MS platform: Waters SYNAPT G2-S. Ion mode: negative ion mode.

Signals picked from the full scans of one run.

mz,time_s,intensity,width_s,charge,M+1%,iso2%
261.042,279,5.8e6,10,-,-,-
328.050,279,3.5e6,11,-,-,-
462.965,279,2.1e6,34,1,20,18
373.079,279,9.7e5,6,-,-,-
248.094,279,8.7e5,6,-,-,-
675.967,279,7.7e5,29,1,32,19
350.006,279,6.8e5,10,-,-,-
629.113,281,8.5e6,10,1,28,12
435.058,281,6.1e6,8,1,21,-
607.080,281,2.0e6,8,-,-,-
355.100,281,1.4e6,8,-,-,-
353.068,281,1.0e6,15,-,-,-
178.050,284,6.4e6,8,-,-,-
259.025,284,3.6e6,10,-,-,-
451.052,284,3.0e6,8,1,20,-
134.060,284,2.3e6,8,-,-,-
425.054,284,2.3e6,12,1,24,-
242.996,284,1.1e6,19,-,-,-
418.046,284,9.8e5,8,-,-,-
231.030,284,8.3e5,12,-,-,-
388.053,286,3.1e7,8,1,13,7
357.116,286,2.6e6,8,-,-,-
437.072,286,2.2e6,12,-,-,-
309.100,286,7.7e5,15,-,-,-
258.986,286,6.5e5,12,1,11,-
621.095,288,1.9e6,12,-,-,-
278.105,288,6.7e5,8,-,-,-
616.138,290,1.3e6,11,-,-,-
273.005,292,7.7e6,15,1,13,-
455.094,292,1.7e6,13,-,-,-
668.100,292,1.5e6,7,-,-,-
246.052,292,7.0e5,13,-,-,-
275.021,294,5.6e7,15,1,11,6
313.084,294,4.1e6,9,1,17,-
215.002,294,1.7e6,38,-,-,-
510.011,294,1.5e6,15,-,-,-
193.049,294,1.5e6,17,1,11,-
195.065,294,1.2e6,15,1,11,-
525.983,294,6.5e5,15,1,25,-
750.134,296,7.9e5,9,-,-,-
